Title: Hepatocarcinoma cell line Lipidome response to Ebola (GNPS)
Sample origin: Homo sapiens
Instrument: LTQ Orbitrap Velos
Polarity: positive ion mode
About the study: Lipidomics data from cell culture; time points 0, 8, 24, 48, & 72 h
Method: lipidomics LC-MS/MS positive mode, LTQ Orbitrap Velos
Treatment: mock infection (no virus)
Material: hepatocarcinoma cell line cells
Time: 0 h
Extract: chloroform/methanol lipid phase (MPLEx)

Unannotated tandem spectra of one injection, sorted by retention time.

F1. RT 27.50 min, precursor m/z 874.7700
peaks <- data.frame(mz = c(857.9001, 576.5977, 577.5676, 602.6374, 603.6322, 575.6027, 856.9357, 601.6138, 574.5865, 550.6529, 839.9443, 600.6047, 551.6065, 549.5695, 573.5867, 838.8311, 578.7016, 604.6734, 605.6282, 629.7063, 599.7451, 628.6950, 579.7008, 548.5803),
  intensity = c(100, 79, 67, 62, 56, 51, 45, 40, 35, 29, 19, 17, 16, 13, 12, 11, 9, 8, 6, 6, 5, 5, 5, 4))

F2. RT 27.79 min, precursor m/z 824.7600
peaks <- data.frame(mz = c(551.6213, 550.6376, 553.6208, 552.6389, 524.5729, 525.5876, 579.6703, 549.6343, 578.6506, 523.6083, 807.9236, 577.6361),
  intensity = c(100, 77, 38, 33, 30, 29, 27, 24, 22, 13, 11, 6))

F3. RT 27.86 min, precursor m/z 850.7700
peaks <- data.frame(mz = c(579.5901, 578.5944, 577.5793, 550.5661, 551.5555, 576.5616, 833.8602, 549.6279, 552.5793, 575.5757, 553.5885, 605.5976, 604.6186),
  intensity = c(100, 93, 91, 75, 66, 56, 25, 22, 21, 18, 18, 9, 6))

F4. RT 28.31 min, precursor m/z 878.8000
peaks <- data.frame(mz = c(578.5221, 579.5259, 605.5417, 604.5383, 577.5167, 603.5342, 607.5568, 606.5532, 265.2527, 576.5085, 95.0852, 266.2560, 109.1010, 97.1010, 121.1012, 135.1169),
  intensity = c(100, 99, 57, 49, 38, 13, 12, 10, 9, 9, 8, 8, 5, 5, 4, 4))

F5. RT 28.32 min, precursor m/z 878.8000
peaks <- data.frame(mz = c(578.6665, 579.6345, 604.7079, 577.6654, 605.7015, 861.9761, 606.6774, 603.6450, 607.7289, 576.6965, 860.9854),
  intensity = c(100, 89, 46, 45, 39, 19, 13, 12, 12, 8, 6))

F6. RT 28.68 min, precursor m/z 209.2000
peaks <- data.frame(mz = c(149.0136, 191.0542, 166.9923, 139.1473),
  intensity = c(100, 71, 41, 5))

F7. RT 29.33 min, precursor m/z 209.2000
peaks <- data.frame(mz = c(149.0624, 191.0497, 167.0098),
  intensity = c(100, 64, 46))

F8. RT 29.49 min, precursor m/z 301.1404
peaks <- data.frame(mz = c(283.3287, 240.2807, 241.1450, 245.2000, 284.2179, 243.2436, 265.0083, 217.1313, 171.0886, 260.1053, 197.1549, 182.1435, 125.0555, 259.1672, 203.1548, 185.1184, 237.3009, 244.1698, 254.2342, 109.0633, 159.1972, 126.9920, 111.1528, 154.1736, 113.0336, 187.1974, 121.1459, 213.2614, 257.0718, 255.2170, 230.0528, 228.2721, 218.8701, 253.2168),
  intensity = c(100, 87, 50, 42, 26, 26, 23, 19, 18, 17, 16, 15, 13, 12, 11, 11, 10, 10, 10, 10, 10, 9, 9, 8, 8, 8, 8, 7, 7, 7, 5, 4, 4, 4))

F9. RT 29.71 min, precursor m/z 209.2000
peaks <- data.frame(mz = c(149.0450, 191.1624, 167.0629),
  intensity = c(100, 84, 54))

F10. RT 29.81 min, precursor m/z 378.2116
peaks <- data.frame(mz = c(280.0569, 262.0470, 279.0538, 261.0435, 236.0674, 235.0641, 298.0673, 360.2567, 360.2242, 123.0812, 297.0660, 253.0753, 360.1100, 316.1906, 219.8065, 319.1941, 187.1170, 210.2260),
  intensity = c(100, 81, 78, 61, 36, 35, 18, 12, 11, 10, 10, 10, 9, 7, 6, 6, 6, 6))

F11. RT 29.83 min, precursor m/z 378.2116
peaks <- data.frame(mz = c(360.2925, 361.2067, 318.1426, 99.1310, 343.3005, 359.2968, 123.1529, 141.1781, 293.0932, 290.2390, 320.1620, 319.1517, 262.0692, 261.1028, 157.1566, 101.0660, 95.1072, 332.3550, 192.1122, 153.1176, 109.0902, 139.0416, 248.2798, 334.2785, 311.1412, 295.2482, 111.1207, 251.1688, 350.4286, 187.0700, 264.1311, 155.1760, 164.0791, 274.1824, 133.1102, 89.1093),
  intensity = c(100, 39, 23, 22, 19, 18, 17, 17, 14, 13, 12, 12, 12, 12, 10, 9, 9, 9, 8, 8, 7, 7, 7, 7, 6, 6, 6, 6, 5, 5, 5, 5, 5, 4, 4, 4))

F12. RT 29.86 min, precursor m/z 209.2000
peaks <- data.frame(mz = c(149.0409, 191.0631, 167.0682),
  intensity = c(100, 73, 48))

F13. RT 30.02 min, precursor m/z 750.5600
peaks <- data.frame(mz = c(732.7622, 690.5821, 692.6962, 665.4179, 689.6184, 733.7015, 480.5103, 731.8749, 493.3791, 714.3563, 662.9604, 706.3293, 561.6331, 508.3637, 494.4917, 381.3788, 705.2308, 604.6655, 691.6963, 467.1570, 504.4355, 617.3801, 562.6918, 412.4418, 648.6308, 576.6317, 661.6420, 279.1665, 449.7480, 269.3274, 650.4680, 620.6041, 394.9909, 535.6354, 451.3729, 291.2630),
  intensity = c(100, 64, 53, 40, 36, 32, 24, 21, 20, 20, 18, 18, 15, 15, 15, 14, 14, 14, 14, 14, 13, 13, 13, 13, 13, 12, 12, 12, 12, 12, 11, 11, 10, 10, 10, 10))

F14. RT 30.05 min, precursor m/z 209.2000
peaks <- data.frame(mz = c(149.0391, 191.0435, 167.0440, 182.1976),
  intensity = c(100, 80, 46, 6))

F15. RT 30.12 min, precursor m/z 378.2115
peaks <- data.frame(mz = c(280.0575, 279.0546, 261.0435, 262.0468, 236.0674, 235.0638, 360.2711, 99.0435, 298.0695, 254.0787, 289.2477, 318.1454, 98.9757, 113.0588, 359.2560, 283.0471, 360.1803, 141.0912, 348.9647, 138.9146, 289.9683, 117.0637),
  intensity = c(100, 79, 63, 62, 34, 24, 14, 12, 11, 10, 10, 9, 9, 8, 8, 8, 8, 7, 7, 7, 7, 6))

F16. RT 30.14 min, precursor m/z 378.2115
peaks <- data.frame(mz = c(360.2916, 361.1792, 318.1918, 343.2812, 99.0778, 320.1417, 141.1240, 113.0467, 115.0622, 157.1900, 97.1040, 317.3576, 123.1357, 262.1866, 332.3025, 322.1787, 350.3468, 142.1395, 319.1346, 346.2735, 101.0833, 266.2210, 293.0073, 334.1202, 316.3902, 195.2385, 247.2224, 333.2657, 227.0445, 231.2206, 246.2459, 296.1544, 259.2502, 325.2046, 302.1008, 315.2726),
  intensity = c(100, 61, 36, 25, 22, 20, 18, 17, 17, 15, 14, 12, 12, 11, 11, 11, 11, 11, 10, 10, 10, 9, 9, 9, 8, 8, 8, 8, 7, 7, 7, 7, 7, 6, 6, 6))

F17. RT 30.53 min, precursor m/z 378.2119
peaks <- data.frame(mz = c(280.0573, 279.0539, 262.0463, 261.0434, 236.0671, 235.0661, 99.0435, 359.2543, 298.0662, 360.2281, 123.0805, 369.0750, 267.7848, 298.0455, 287.7270, 125.9531, 306.1089, 307.1894),
  intensity = c(100, 87, 84, 54, 37, 19, 15, 14, 12, 11, 10, 9, 8, 8, 8, 8, 8, 7))

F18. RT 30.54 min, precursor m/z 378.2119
peaks <- data.frame(mz = c(360.2705, 359.3716, 361.2649, 99.0652, 318.1615, 319.3589, 347.8260, 157.0722, 113.0571, 248.2668, 141.1154, 343.3121, 293.1836, 320.2568, 290.2393, 111.1320, 262.0842, 342.2682, 159.2037, 137.1833, 315.2602, 261.1840, 191.1490, 109.0975, 115.1371, 337.3086, 301.2514, 195.0877, 155.0594, 289.3567, 321.2198, 327.3445, 334.2441, 273.8875, 165.2159, 142.1428),
  intensity = c(100, 60, 49, 42, 40, 29, 26, 26, 26, 22, 21, 20, 19, 18, 17, 16, 16, 16, 15, 14, 13, 11, 11, 11, 10, 9, 9, 8, 8, 8, 8, 7, 7, 7, 7, 6))

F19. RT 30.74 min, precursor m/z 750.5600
peaks <- data.frame(mz = c(732.6361, 690.4005, 731.8067, 692.5281, 676.4597, 733.6130, 620.5414, 706.6569, 494.4975, 665.3893, 705.6285, 649.2426, 493.5261, 691.5564, 689.7509, 537.2632, 605.6405, 603.6312, 549.5605, 714.0848, 521.4648, 451.4172, 563.3668, 675.4182, 662.6515, 689.1152, 663.5633, 508.3514, 634.4186, 465.3568, 678.0826, 562.4427, 717.6867, 565.5786, 661.3813, 693.6313),
  intensity = c(100, 37, 28, 28, 21, 19, 18, 18, 16, 15, 13, 13, 12, 12, 11, 11, 11, 11, 11, 10, 10, 10, 10, 10, 10, 9, 9, 9, 8, 8, 8, 8, 7, 7, 7, 7))

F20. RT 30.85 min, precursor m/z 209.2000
peaks <- data.frame(mz = c(149.0598, 191.0323, 166.9841),
  intensity = c(100, 79, 50))

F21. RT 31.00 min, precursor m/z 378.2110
peaks <- data.frame(mz = c(280.0571, 279.0539, 262.0469, 261.0432, 235.0643, 236.0680, 298.0691, 360.2586, 359.2495, 297.0647, 113.0601, 318.2064, 360.1228, 349.1823, 180.9556, 146.9138, 221.9246),
  intensity = c(100, 85, 69, 51, 29, 28, 15, 10, 10, 9, 9, 8, 7, 6, 6, 5, 5))

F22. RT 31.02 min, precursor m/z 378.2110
peaks <- data.frame(mz = c(360.2744, 361.2008, 318.1486, 359.4291, 115.0729, 99.0517, 335.9293, 123.0587, 113.0874, 320.1956, 319.2628, 101.0975, 141.1378, 317.2815, 248.2959, 97.1286, 95.1144, 334.2098, 343.2386, 195.1648, 137.0804, 157.1083, 301.9705, 350.4137, 321.1959, 142.1420, 231.1874, 177.1830, 219.2179, 293.1953, 304.2851, 332.2734, 220.1089, 211.1383, 179.1444, 129.1250),
  intensity = c(100, 43, 25, 25, 23, 20, 17, 17, 16, 15, 14, 13, 11, 11, 11, 11, 10, 10, 9, 9, 9, 9, 9, 8, 7, 7, 7, 6, 6, 6, 5, 5, 5, 5, 5, 5))

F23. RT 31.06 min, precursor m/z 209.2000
peaks <- data.frame(mz = c(149.0759, 191.0854, 167.0689, 182.1750),
  intensity = c(100, 65, 38, 8))

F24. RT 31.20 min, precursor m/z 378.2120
peaks <- data.frame(mz = c(280.0571, 279.0539, 262.0472, 261.0436, 236.0681, 235.0637, 318.2103, 298.0657, 360.2645, 297.0685, 360.1807, 138.0929, 218.0579, 253.0769, 265.8013, 247.8912),
  intensity = c(100, 78, 71, 51, 34, 26, 17, 14, 11, 8, 8, 8, 7, 7, 6, 6))

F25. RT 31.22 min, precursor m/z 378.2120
peaks <- data.frame(mz = c(360.3126, 361.3916, 318.2895, 359.4021, 115.1517, 113.1160, 248.2188, 99.1315, 123.1269, 342.0103, 289.2961, 296.2025, 278.1776, 302.1066, 195.1934, 334.1661, 331.2482, 262.1642, 293.2380, 157.1188, 282.2234, 280.1476, 221.0862, 261.0784, 121.1581, 319.2457, 315.3710, 197.2129, 283.1601, 327.2369, 169.1462, 317.1599, 285.1555, 304.3440, 159.1910, 279.2861),
  intensity = c(100, 54, 32, 24, 23, 18, 16, 16, 15, 14, 12, 11, 10, 9, 9, 9, 9, 9, 9, 8, 8, 8, 8, 8, 7, 7, 7, 7, 7, 7, 6, 6, 6, 6, 6, 6))

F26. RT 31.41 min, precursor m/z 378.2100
peaks <- data.frame(mz = c(280.0575, 279.0535, 261.0436, 262.0471, 298.0663, 297.0660, 360.2163, 236.0688, 235.0642, 318.2075, 359.2643, 333.3392, 279.9709, 91.0464, 93.8974, 255.9160, 278.7797, 360.1007, 95.1164, 194.8614, 360.2629),
  intensity = c(100, 89, 65, 62, 18, 17, 16, 15, 12, 12, 9, 9, 8, 8, 8, 8, 8, 8, 8, 7, 7))

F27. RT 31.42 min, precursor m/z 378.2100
peaks <- data.frame(mz = c(360.3185, 361.3458, 318.1717, 248.2110, 320.2074, 115.1201, 123.1348, 359.4217, 157.1167, 343.2678, 97.1265, 335.8877, 322.1644, 262.0853, 141.1392, 230.9484, 342.3127, 208.1642, 261.1049, 111.1359, 316.1521, 290.2414, 156.0307, 350.2900, 302.1835, 109.1355, 348.1306, 79.0230, 113.1182, 191.2310, 199.2012, 315.2735, 205.1288, 317.2419, 237.9255, 274.2212),
  intensity = c(100, 54, 38, 28, 26, 26, 24, 24, 19, 18, 18, 16, 13, 11, 11, 10, 10, 9, 9, 8, 8, 8, 8, 8, 7, 7, 7, 7, 7, 5, 5, 5, 5, 5, 5, 5))

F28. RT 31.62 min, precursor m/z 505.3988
peaks <- data.frame(mz = c(487.4683, 445.3610, 496.8788, 488.4811, 447.2922, 486.7326, 417.2949, 329.1767, 469.2856, 431.3134, 405.4073, 459.4221, 461.4235, 421.3222, 420.2842, 403.4641, 384.2821, 375.3600, 444.7075, 362.9904, 446.3455, 335.2801, 391.3275, 193.1464, 460.4902, 343.4257, 333.3869, 387.1346, 349.2880, 477.5233, 401.3935, 275.3350, 448.3422, 309.1263, 347.2568, 249.2419),
  intensity = c(100, 33, 30, 21, 16, 15, 15, 12, 10, 9, 9, 8, 8, 7, 7, 7, 6, 6, 6, 6, 6, 6, 6, 5, 5, 5, 5, 5, 5, 5, 5, 4, 4, 4, 4, 4))

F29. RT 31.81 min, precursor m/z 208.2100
peaks <- data.frame(mz = c(190.2223, 182.2221, 167.0159, 193.2100, 149.1570),
  intensity = c(100, 20, 20, 17, 13))

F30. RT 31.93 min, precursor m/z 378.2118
peaks <- data.frame(mz = c(280.0574, 279.0543, 262.0468, 261.0435, 236.0676, 235.0651, 318.2104, 99.0432, 360.2144, 123.0810, 141.1748),
  intensity = c(100, 87, 71, 56, 42, 29, 10, 9, 9, 9, 6))
